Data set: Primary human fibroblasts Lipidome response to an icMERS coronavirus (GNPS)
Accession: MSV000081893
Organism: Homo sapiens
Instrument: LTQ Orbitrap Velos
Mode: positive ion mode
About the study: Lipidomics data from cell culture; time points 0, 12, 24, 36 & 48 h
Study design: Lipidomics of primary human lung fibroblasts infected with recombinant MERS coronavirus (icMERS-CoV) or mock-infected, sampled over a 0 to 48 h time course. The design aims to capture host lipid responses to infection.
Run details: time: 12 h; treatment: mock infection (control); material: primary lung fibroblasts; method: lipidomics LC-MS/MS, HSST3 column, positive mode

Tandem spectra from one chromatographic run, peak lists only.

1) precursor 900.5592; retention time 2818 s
above 20% of base peak: 883.870	882.881	864.751	842.686	715.693	640.957	309.324	281.234
below 20%: 868.745	841.691	812.994	780.530	744.216	697.804

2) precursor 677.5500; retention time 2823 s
above 20% of base peak: 185.076	184.073
below 20%: 186.077

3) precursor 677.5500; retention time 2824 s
above 20% of base peak: 659.627	185.019	184.036
below 20%: 185.998

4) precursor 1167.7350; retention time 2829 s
above 20% of base peak: 1124.670	1065.034	1047.711	1034.008	819.172	817.722	806.239	803.555	749.410	727.520	697.756	689.613	514.605	281.316

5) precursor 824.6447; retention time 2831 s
above 20% of base peak: 255.222	227.184
below 20%: 807.800	806.793	765.610	255.964

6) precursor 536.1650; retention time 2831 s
above 20% of base peak: 415.035	344.975	299.061	281.051	149.045
below 20%: 359.028	341.017	326.965	239.094	225.042	223.063	221.084	167.055

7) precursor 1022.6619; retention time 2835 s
above 20% of base peak: 1005.702	1004.824	977.150	951.784	882.703	879.598	842.719	836.673	698.554	625.749	536.508	518.335
below 20%: 935.920	781.988

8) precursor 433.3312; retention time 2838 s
above 20% of base peak: 415.434	322.983	320.992	307.245	289.140	275.106	149.014	141.088	127.090
below 20%: 416.396	318.999	293.191	99.087	85.087

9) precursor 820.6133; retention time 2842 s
above 20% of base peak: 803.677	255.258	227.201

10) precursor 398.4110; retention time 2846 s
above 20% of base peak: 381.366	380.423	352.375	299.166
below 20%: 366.344	363.398	362.372	338.330

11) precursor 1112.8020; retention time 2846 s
above 20% of base peak: 283.262	255.231	227.200

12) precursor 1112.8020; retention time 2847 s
above 20% of base peak: 1095.897	283.226	255.227	227.167
below 20%: 1094.576

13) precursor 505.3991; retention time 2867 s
above 20% of base peak: 487.491
below 20%: 497.442	488.569	474.256	459.373	449.348	447.416	446.524	445.365	351.374

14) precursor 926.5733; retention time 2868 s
above 20% of base peak: 909.687	908.682	868.670	793.630	776.707	765.729	671.397	666.729
below 20%: 866.772	825.804	764.495	684.634	683.821	613.348

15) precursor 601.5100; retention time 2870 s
above 20% of base peak: 315.302	314.303	313.321
below 20%: 593.078	584.610	583.622	309.276	270.263

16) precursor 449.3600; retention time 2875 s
above 20% of base peak: 431.484	309.260	308.282	291.179	290.214	289.362	142.106	141.057
below 20%: 407.481	307.330	123.126	100.068	99.066	85.107

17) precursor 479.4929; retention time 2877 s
above 20% of base peak: 461.499	433.515	405.477	140.124
below 20%: 462.435	449.512	423.407	421.490	419.411

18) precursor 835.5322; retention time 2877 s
above 20% of base peak: 748.490	184.073
below 20%: 835.539	652.599	464.217	463.222	309.277	281.248	207.998	185.076	149.044	146.982	124.999	120.966

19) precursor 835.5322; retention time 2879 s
above 20% of base peak: 650.652
below 20%: 817.777	776.708	775.713	750.762	750.054	748.713	747.685	649.709	475.368	356.189	355.296	184.142

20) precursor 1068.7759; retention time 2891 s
above 20% of base peak: 283.262	255.231	227.200

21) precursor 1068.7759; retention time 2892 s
above 20% of base peak: 1051.917	283.274	255.233	227.187
below 20%: 1051.235

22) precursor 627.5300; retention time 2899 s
above 20% of base peak: 341.304	340.301	339.323	314.358
below 20%: 609.582	342.014	270.297	269.238

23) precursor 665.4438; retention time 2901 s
above 20% of base peak: 607.388	551.327	541.476	540.474	495.264	419.395	184.073	146.981
below 20%: 553.343	552.337	499.465	497.272	433.418	227.198

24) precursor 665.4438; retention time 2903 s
above 20% of base peak: 648.572	647.650	609.491	608.440	607.546	541.537	540.537
below 20%: 646.778	633.540	630.718	605.722	591.528	553.510	184.093

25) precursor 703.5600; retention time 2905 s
above 20% of base peak: 185.023	184.014
below 20%: 685.665	684.682	186.004

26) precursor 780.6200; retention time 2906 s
above 20% of base peak: 255.231	227.200	184.073
below 20%: 185.077

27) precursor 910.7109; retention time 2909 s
above 20% of base peak: 650.604	649.620	648.604
below 20%: 893.752	892.793	875.853	651.591	647.596	628.620	627.708	626.643	285.014	284.037	283.043

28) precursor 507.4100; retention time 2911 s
above 20% of base peak: 489.514
below 20%: 490.420	451.328	448.452	447.489

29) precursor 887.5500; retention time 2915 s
above 20% of base peak: 855.684	627.636	626.676	625.628
below 20%: 869.696

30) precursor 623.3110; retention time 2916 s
above 20% of base peak: 606.293	567.437	322.096	267.290
below 20%: 605.023	511.281

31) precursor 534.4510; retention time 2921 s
above 20% of base peak: 517.414	516.572
below 20%: 525.368	518.191	515.736	502.491	499.383	498.606	490.129	479.435	476.537	474.463	447.493	324.334

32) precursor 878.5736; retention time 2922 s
above 20% of base peak: 861.745	860.624	848.835	846.690	843.717	842.750	820.515	791.573	615.702	309.332
below 20%: 818.790	792.595	689.456	622.324

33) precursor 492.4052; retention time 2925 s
above 20% of base peak: 447.375
below 20%: 474.547	447.999

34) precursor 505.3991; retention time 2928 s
above 20% of base peak: 487.507
below 20%: 473.573	469.540	459.531	449.427	447.528	445.475	431.442	429.481	427.462	393.369	351.346	321.277

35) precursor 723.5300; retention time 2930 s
above 20% of base peak: 664.466	540.473
below 20%: 723.538	665.470	541.476	184.073	146.981

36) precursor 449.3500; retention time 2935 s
above 20% of base peak: 431.462	391.450	309.212	308.239	291.185	290.237	142.137	141.103
below 20%: 413.406	307.163	143.149	100.125	99.078	86.106

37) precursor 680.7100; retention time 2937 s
above 20% of base peak: 185.076	184.073
below 20%: 341.360	340.356	186.077

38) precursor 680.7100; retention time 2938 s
above 20% of base peak: 341.391	340.387	184.062
below 20%: 186.091	185.013

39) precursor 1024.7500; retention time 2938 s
above 20% of base peak: 283.262	255.231	227.200

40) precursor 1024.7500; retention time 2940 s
above 20% of base peak: 1007.851	283.236	255.232	227.158
below 20%: 1007.127

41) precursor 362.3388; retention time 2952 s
above 20% of base peak: 345.288	343.688	307.303
below 20%: 327.242	326.380	321.347	316.268	305.258	303.310	302.365	265.289	260.244	123.160	113.155

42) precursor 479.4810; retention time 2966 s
above 20% of base peak: 461.516	449.539	193.201	179.154	165.184	151.134	139.131	137.114	125.067	123.094	111.099	109.086
below 20%: 207.184	153.088

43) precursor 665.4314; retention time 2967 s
above 20% of base peak: 553.296	541.476	540.473	419.399	146.981
below 20%: 647.422	609.359	591.361	552.292	535.296	533.464	497.233	184.073	149.059

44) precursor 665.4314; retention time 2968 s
above 20% of base peak: 647.537	609.486
below 20%: 648.664	608.534	591.463	541.590	540.579

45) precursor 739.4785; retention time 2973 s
above 20% of base peak: 680.599	184.069
below 20%: 721.563	681.465	679.573	609.054	598.624	556.688	257.206	256.274	255.269	228.267	227.220	184.975

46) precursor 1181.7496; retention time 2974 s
above 20% of base peak: 1163.901	1151.590	1147.045	1109.999	1096.972	1095.818	1033.981	943.795	939.719	929.708	908.781	879.268	819.773	723.705

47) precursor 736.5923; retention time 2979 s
above 20% of base peak: 595.582	255.228	227.198
below 20%: 719.680	718.758	255.863	184.066

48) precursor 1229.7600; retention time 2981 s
above 20% of base peak: 1212.852	1212.031	1172.016	1157.494	1144.980	938.894	811.732	697.735	670.711	626.554	617.363	309.360
below 20%: 831.723	343.094

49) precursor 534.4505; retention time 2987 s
above 20% of base peak: 517.544	516.565
below 20%: 526.222	515.727	502.611	498.589	490.469	488.539	479.248	476.552	474.523	447.469	309.384	227.270

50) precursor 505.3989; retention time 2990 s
above 20% of base peak: 487.575
below 20%: 496.985	477.879	475.448	459.217	445.526	296.301	219.174

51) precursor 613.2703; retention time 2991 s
above 20% of base peak: 596.254	239.204
below 20%: 595.043	340.013	327.334

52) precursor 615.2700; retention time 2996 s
above 20% of base peak: 598.209
below 20%: 596.878	342.044	340.050	329.350	328.346	241.300	240.239	239.220

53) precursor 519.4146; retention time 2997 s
above 20% of base peak: 501.455
below 20%: 502.514	487.559	483.498	477.455	476.716	474.574	463.387	461.481	459.475

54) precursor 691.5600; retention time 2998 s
above 20% of base peak: 185.076	184.073
below 20%: 186.077

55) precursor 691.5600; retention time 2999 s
above 20% of base peak: 185.029	184.033
below 20%: 673.666	672.700	186.006

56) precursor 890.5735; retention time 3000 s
above 20% of base peak: 872.825	858.653	624.680	623.718
below 20%: 873.809	859.338	844.679	830.737	818.766	805.723	803.852	770.706	630.765	267.098

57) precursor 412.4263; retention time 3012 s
above 20% of base peak: 395.396	394.389	377.430	301.156
below 20%: 370.337	366.362	359.437	356.429	352.386	342.355	338.356	326.406	310.383	167.190

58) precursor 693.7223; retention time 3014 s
above 20% of base peak: 184.073
below 20%: 354.372	186.077	185.076	124.999

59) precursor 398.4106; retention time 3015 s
above 20% of base peak: 380.388	370.404
below 20%: 368.388	354.372	352.389	324.361	300.324	127.075	109.065	99.080	97.101

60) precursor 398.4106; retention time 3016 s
above 20% of base peak: 380.403	370.456
below 20%: 381.346	371.449	363.388	338.352	328.357	299.221	199.110	127.022
